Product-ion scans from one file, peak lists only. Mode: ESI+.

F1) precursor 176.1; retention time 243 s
m/z,интенсивность %
59.8,46
115.9,31
128.9,4
129.9,25
133.9,4
148.0,9
157.0,100
157.9,79
158.9,40

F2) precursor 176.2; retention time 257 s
m/z,интенсивность %
59.8,40
112.0,4
115.9,35
128.9,4
130.0,26
130.9,4
148.0,7
157.0,100
158.0,75
158.9,45

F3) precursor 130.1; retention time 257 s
m/z,интенсивность %
59.9,14
69.8,100
70.9,6
71.9,5
83.8,14
88.0,10
110.9,5
111.8,41
112.9,6

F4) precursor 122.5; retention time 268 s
m/z,интенсивность %
80.9,25
94.0,37
95.0,100
109.9,10
111.9,18
113.4,24

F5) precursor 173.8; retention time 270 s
m/z,интенсивность %
69.9,6
81.9,7
90.9,9
104.9,12
117.0,14
119.0,7
127.0,38
128.0,9
129.0,10
130.9,100
132.0,17
142.9,6
144.2,6
145.0,39
146.1,54
154.9,17
156.0,12
157.1,6
160.4,33
163.4,6
164.9,17
165.5,16

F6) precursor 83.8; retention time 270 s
m/z,интенсивность %
54.9,100
55.9,68
66.8,72
72.4,15
75.1,10

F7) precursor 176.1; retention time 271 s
m/z,интенсивность %
59.8,44
111.9,3
113.9,3
115.9,33
128.9,4
130.0,26
148.0,6
157.0,100
158.0,79
158.9,40

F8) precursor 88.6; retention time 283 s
m/z,интенсивность %
64.8,100
65.5,14
69.9,20
70.9,13

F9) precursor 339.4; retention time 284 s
m/z,интенсивность %
142.1,3
149.0,4
156.0,3
163.1,3
170.0,3
184.0,5
198.1,5
212.1,6
226.1,7
240.2,7
254.2,7
268.2,6
282.2,4
303.3,53
304.3,11
320.2,4
321.2,100
322.2,21

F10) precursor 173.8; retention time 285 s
m/z,интенсивность %
81.9,11
84.0,8
86.9,7
91.0,4
105.0,4
117.0,14
119.0,7
127.0,46
128.0,22
129.0,22
130.1,6
131.0,64
132.0,38
145.0,41
146.1,100
155.1,15
156.0,9
157.1,8
158.3,6
159.1,6
163.8,4
165.1,10

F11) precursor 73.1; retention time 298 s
m/z,интенсивность %
52.9,17
54.8,100
55.8,21
61.8,37
70.7,29

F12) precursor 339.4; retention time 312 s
m/z,интенсивность %
163.0,3
170.0,4
184.1,5
198.1,5
212.2,5
226.1,6
240.2,7
254.2,7
268.2,6
282.2,4
303.2,45
304.1,12
320.2,3
321.2,100
322.2,21

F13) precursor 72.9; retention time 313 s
m/z,интенсивность %
52.9,3
54.8,100
55.8,10
61.8,56
70.9,16

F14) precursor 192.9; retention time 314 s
m/z,интенсивность %
81.9,12
99.9,17
144.9,6
146.0,4
147.9,6
150.0,46
151.0,5
162.0,4
162.9,3
164.0,84
165.0,10
174.0,100
175.0,17
182.9,13
183.6,5

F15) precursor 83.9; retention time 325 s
m/z,интенсивность %
54.7,60
55.8,100
66.9,70
72.0,4
72.5,8
79.9,6
80.6,7
83.8,9

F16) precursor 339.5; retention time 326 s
m/z,интенсивность %
149.0,3
163.1,3
170.1,4
184.0,6
191.1,3
198.1,5
212.0,6
226.1,7
240.2,8
254.2,7
268.2,6
282.2,5
303.2,45
304.3,16
321.2,100
322.2,27

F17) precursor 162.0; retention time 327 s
m/z,интенсивность %
59.8,14
100.9,6
101.9,4
102.8,10
114.9,21
119.0,3
132.9,4
142.9,100
143.9,75
144.9,5

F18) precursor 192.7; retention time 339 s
m/z,интенсивность %
81.9,14
99.9,17
144.9,6
146.0,5
148.0,5
150.0,45
150.9,4
161.9,4
164.0,85
165.0,10
169.8,3
174.0,100
175.0,14
183.0,15

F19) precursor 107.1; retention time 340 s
m/z,интенсивность %
59.8,100
78.8,17
87.8,21

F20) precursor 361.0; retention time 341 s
m/z,интенсивность %
115.8,3
131.8,3
213.0,6
214.0,3
229.1,12
243.0,4
244.9,100
245.9,13
247.8,3
263.0,5
324.3,4
338.4,5
342.1,13
343.0,17
344.1,6
351.4,5

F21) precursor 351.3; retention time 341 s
m/z,интенсивность %
129.2,5
141.0,6
240.1,17
250.9,7
254.1,6
258.2,22
271.2,55
286.4,5
302.4,8
310.3,17
315.1,21
320.5,34
327.6,15
329.0,26
331.1,14
333.8,16
337.4,21
338.1,20
341.7,76
342.6,100
343.2,29

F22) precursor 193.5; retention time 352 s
m/z,интенсивность %
81.9,14
99.9,16
145.0,5
146.0,4
148.0,6
150.0,45
151.0,8
164.0,91
165.0,16
166.0,4
174.0,100
175.0,22
176.0,4
183.3,4
184.0,3

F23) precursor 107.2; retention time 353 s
m/z,интенсивность %
59.9,100
78.9,58
80.0,3
87.9,12
94.4,4

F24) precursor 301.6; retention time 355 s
m/z,интенсивность %
131.9,28
132.9,18
143.9,7
158.1,9
185.9,13
197.1,6
212.2,6
241.1,6
241.9,6
243.0,9
245.0,16
255.1,10
256.0,14
259.2,16
266.1,5
273.1,12
282.1,6
283.1,100
284.1,85
291.2,6
292.0,23
292.7,10

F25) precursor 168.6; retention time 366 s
m/z,интенсивность %
69.8,10
76.8,4
85.0,3
94.9,31
112.8,4
119.9,100
120.9,27
121.9,84
122.9,3
123.9,24
126.0,3
139.0,3
139.9,6
140.9,16
149.9,28
150.9,46
151.9,33
158.7,6

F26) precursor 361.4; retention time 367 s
m/z,интенсивность %
132.0,4
180.9,3
213.0,9
229.0,8
231.1,5
244.9,100
246.0,11
249.1,3
342.0,12
343.1,13
344.1,9
351.5,8
352.2,5

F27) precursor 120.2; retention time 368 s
m/z,интенсивность %
71.9,17
72.9,32
73.8,100
92.8,12
101.8,99
102.8,5

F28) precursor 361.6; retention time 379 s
m/z,интенсивность %
115.9,4
213.1,4
217.0,3
229.0,8
231.1,5
244.9,100
246.1,11
247.8,4
263.2,4
300.9,3
316.0,3
342.2,14
343.1,15
344.2,13
351.2,4
351.8,6

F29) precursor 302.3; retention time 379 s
m/z,интенсивность %
132.0,12
143.9,7
158.0,8
175.0,7
186.0,15
197.1,8
212.1,6
238.1,6
243.1,5
245.0,19
255.1,9
256.1,13
257.0,10
259.1,10
266.0,6
273.1,10
283.1,98
284.1,100
285.1,31
292.0,6
292.7,14
293.4,6

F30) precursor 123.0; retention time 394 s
m/z,интенсивность %
55.0,5
79.9,5
80.9,97
81.9,5
93.2,5
94.0,100
94.7,77
96.0,4
104.0,6
104.9,5
111.9,55
113.0,6

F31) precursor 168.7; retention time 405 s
m/z,интенсивность %
69.9,9
94.9,17
113.0,3
119.9,57
120.9,18
121.9,51
122.9,5
123.9,12
126.0,4
141.0,14
149.9,16
150.9,92
151.9,100
159.5,3

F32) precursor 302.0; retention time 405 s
m/z,интенсивность %
132.0,6
133.1,5
143.9,6
157.9,4
184.1,4
186.0,12
241.1,5
242.1,4
244.9,14
255.1,6
256.0,10
257.1,9
258.0,5
258.9,10
266.2,5
273.0,9
274.1,4
283.0,100
284.1,76
285.1,10
292.0,11
292.8,6

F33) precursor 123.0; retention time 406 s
m/z,интенсивность %
71.7,9
78.9,6
80.8,100
81.7,8
93.9,65
94.8,61
95.9,8
112.0,29

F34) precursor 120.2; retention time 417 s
m/z,интенсивность %
71.8,18
72.9,36
73.8,98
92.9,11
101.8,100
102.8,5

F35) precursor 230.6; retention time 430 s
m/z,интенсивность %
69.8,19
85.8,3
96.9,4
112.9,4
114.9,55
115.9,10
117.0,5
127.0,7
140.9,12
158.9,61
159.9,5
184.0,72
185.0,9
186.0,20
212.0,100
213.0,41
214.0,9
221.0,6

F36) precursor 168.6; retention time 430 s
m/z,интенсивность %
69.8,6
76.9,3
83.9,3
94.8,27
112.9,4
119.9,93
120.9,23
121.9,100
123.0,5
123.9,23
137.8,4
140.0,7
141.0,18
149.9,33
150.9,41
151.9,26

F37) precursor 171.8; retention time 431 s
m/z,интенсивность %
84.8,4
86.0,6
111.0,5
112.9,5
114.9,4
124.9,10
126.0,15
127.0,6
128.9,6
140.9,5
143.0,23
144.1,5
152.9,100
154.0,15
162.1,4

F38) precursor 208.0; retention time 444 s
m/z,интенсивность %
83.8,14
109.9,7
124.9,17
136.0,8
137.0,10
137.9,10
161.0,5
162.0,14
163.0,9
163.9,15
164.9,5
165.9,20
179.0,15
180.0,6
181.1,65
187.1,6
189.0,36
190.0,100
191.0,17
192.0,33
198.4,10
199.3,6

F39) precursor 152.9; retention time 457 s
m/z,интенсивность %
105.9,26
106.9,4
108.9,4
109.9,6
110.9,13
111.9,3
122.9,6
124.0,4
128.8,3
129.7,3
133.9,58
134.9,100
135.9,5
140.3,3

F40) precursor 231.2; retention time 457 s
m/z,интенсивность %
69.9,18
85.9,9
89.9,3
96.9,4
112.9,5
114.9,51
115.9,11
117.0,4
126.9,9
140.9,14
159.0,61
160.0,5
172.0,4
184.0,68
185.0,13
186.0,20
187.0,5
187.9,4
212.0,100
213.0,49
214.0,15
221.0,4

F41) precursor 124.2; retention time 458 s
m/z,интенсивность %
79.9,7
80.9,11
81.9,12
82.9,16
83.9,5
92.0,3
95.0,100
95.9,12
96.8,10
100.8,8
103.7,8
105.0,8
105.9,16
114.1,12

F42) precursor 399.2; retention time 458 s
m/z,интенсивность %
229.1,14
250.1,62
266.1,9
267.0,26
268.2,15
283.1,13
284.0,22
285.1,12
286.0,27
298.0,34
301.1,10
308.1,12
308.9,15
339.2,12
354.2,10
355.2,12
380.2,100
381.1,95
382.1,49
389.2,10
389.9,27
390.9,9

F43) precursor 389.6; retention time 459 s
m/z,интенсивность %
297.1,12
308.9,24
317.2,9
323.6,9
326.5,18
328.9,16
334.7,22
339.2,12
340.3,11
344.9,12
346.2,20
347.3,18
356.7,9
367.3,19
368.3,19
369.9,10
371.5,13
375.4,27
377.1,13
380.0,42
380.7,100
381.2,49

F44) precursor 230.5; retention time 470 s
m/z,интенсивность %
69.9,30
96.9,4
113.9,12
114.9,48
115.9,42
117.0,3
126.9,4
140.9,10
158.9,55
159.9,4
166.0,6
181.0,8
182.0,4
183.0,13
184.0,65
185.0,7
186.0,18
211.0,26
212.0,100
213.0,33
214.0,6
221.2,4

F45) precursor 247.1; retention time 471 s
m/z,интенсивность %
85.9,6
117.9,31
128.9,11
130.0,5
133.0,15
147.0,9
147.9,15
175.0,6
175.9,10
182.1,8
186.1,7
199.9,10
201.0,19
202.0,24
211.0,13
218.0,21
219.1,19
228.1,51
229.1,100
230.0,27
231.0,7
238.2,6

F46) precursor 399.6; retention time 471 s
m/z,интенсивность %
195.1,13
229.1,21
250.0,53
267.1,12
268.1,20
269.2,12
283.1,16
284.0,25
285.1,12
286.1,31
298.1,28
301.1,10
339.0,13
354.1,12
355.2,16
380.2,74
381.1,100
382.1,80
383.1,15
389.2,11
390.0,29
391.0,16

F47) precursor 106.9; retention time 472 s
m/z,интенсивность %
59.8,100
78.8,42
87.9,17

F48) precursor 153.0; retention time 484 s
m/z,интенсивность %
105.9,24
106.9,3
108.9,6
109.9,5
110.8,13
111.8,4
123.0,6
123.9,4
124.9,3
128.9,3
129.6,4
133.9,62
134.8,100
136.0,7
140.3,4

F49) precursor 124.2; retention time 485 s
m/z,интенсивность %
68.0,5
79.9,13
80.9,23
81.9,49
82.9,54
84.0,5
95.0,100
95.9,41
97.0,21
101.0,40
101.6,5
103.5,21
104.9,22
105.7,51
106.9,15
111.4,10
111.9,5
112.4,12
113.0,27
114.5,55
122.0,4
124.0,5

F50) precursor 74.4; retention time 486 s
m/z,интенсивность %
50.8,68
53.4,6
54.0,5
55.8,100
56.3,5
61.9,30
62.7,48
71.0,50
72.4,5

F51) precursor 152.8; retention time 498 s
m/z,интенсивность %
105.9,26
106.9,3
108.9,4
109.9,4
110.8,15
111.8,4
122.8,4
123.9,3
128.8,4
129.7,3
134.0,61
134.9,100
135.9,4
140.1,9

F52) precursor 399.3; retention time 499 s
m/z,интенсивность %
195.1,10
229.1,21
250.1,69
267.0,27
268.1,13
283.0,16
284.0,22
285.2,10
286.1,28
298.0,38
308.1,13
339.1,12
353.1,9
354.2,13
355.1,15
380.1,93
381.1,100
382.2,54
383.1,10
389.5,33
390.2,9
391.0,9

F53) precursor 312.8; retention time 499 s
m/z,интенсивность %
183.1,9
194.9,6
197.0,35
213.1,8
221.8,11
238.1,7
252.0,7
253.2,4
266.0,22
267.1,19
268.1,18
269.2,12
276.1,5
277.0,9
282.1,6
284.1,5
285.1,16
294.1,100
295.1,61
296.1,8
302.7,23
303.4,17

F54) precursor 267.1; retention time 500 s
m/z,интенсивность %
109.9,25
161.0,15
162.1,36
165.0,13
181.1,31
194.1,20
208.9,17
219.0,14
220.1,25
221.6,37
224.1,38
234.0,14
237.0,50
238.2,26
239.1,38
240.1,47
248.1,21
249.1,46
250.2,100
251.1,16
255.1,16
257.1,70

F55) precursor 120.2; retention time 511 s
m/z,интенсивность %
71.8,17
72.8,37
73.8,100
93.0,15
101.8,100
102.8,8

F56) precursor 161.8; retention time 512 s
m/z,интенсивность %
59.8,20
100.9,6
101.9,7
102.9,15
114.9,21
129.9,3
132.8,3
142.9,100
143.9,73
145.0,5

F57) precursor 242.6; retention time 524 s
m/z,интенсивность %
128.9,6
152.9,3
196.0,7
197.0,6
212.0,6
215.1,5
224.0,14
225.0,100
226.0,32

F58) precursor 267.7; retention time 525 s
m/z,интенсивность %
136.0,36
203.0,79
204.0,7
211.0,6
221.0,7
222.1,4
237.1,3
249.0,100
250.0,32
251.0,4
257.9,7

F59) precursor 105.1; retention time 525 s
m/z,интенсивность %
55.7,24
57.8,17
59.8,49
61.0,3
85.9,30
86.8,100
87.8,8

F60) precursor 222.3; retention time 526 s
m/z,интенсивность %
136.0,7
149.0,6
150.0,9
151.0,8
162.9,14
174.9,100
176.0,60
177.0,20
178.0,23
179.0,12
185.9,6
192.1,12
193.0,12
194.0,11
195.1,11
201.0,11
203.0,86
204.0,92
205.0,29
209.7,19
212.3,18
213.2,15

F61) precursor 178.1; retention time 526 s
m/z,интенсивность %
84.1,12
93.9,15
95.0,29
108.1,5
119.8,7
132.1,30
134.0,15
134.9,5
136.0,17
137.1,18
148.1,5
149.0,57
150.1,49
150.9,38
159.9,6
161.1,100
162.0,28
163.8,17

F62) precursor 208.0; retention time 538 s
m/z,интенсивность %
83.8,6
110.0,5
124.9,4
135.9,8
136.9,10
137.9,12
139.0,3
148.1,4
161.1,4
161.9,12
163.0,9
164.0,9
166.0,19
177.9,4
179.0,14
180.0,5
181.0,43
189.0,37
190.0,100
191.0,19
191.9,22
198.9,11

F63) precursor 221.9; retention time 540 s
m/z,интенсивность %
129.0,11
134.0,4
136.9,4
151.0,5
161.1,5
162.0,4
162.9,7
175.0,100
176.0,36
177.0,10
178.1,16
179.1,7
186.0,6
192.1,5
193.0,17
194.1,7
197.9,9
203.0,96
204.0,52
205.0,13
212.1,14
212.8,11

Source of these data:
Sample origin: Streptomyces coelicolor
Acquired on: LTQ FT
Preparation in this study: nanoDESI-MS directly from colonies on agar; polar and non-polar extraction solvents; LTQ FT instrument.
Study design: Streptomyces coelicolor colonies on agar were analysed by nanoDESI-MS to test the effect of an actinobacterial signaling metabolite (HYM) compared with untreated controls. Colonies were sampled over several days in polar and non-polar modes.
Method: nanoDESI-MS polar
Time: day 2
Material: colony on agar
Treatment: HYM signaling metabolite
Title: Streptomyces coelicolor vs. bacterial signaling molecules
Accession: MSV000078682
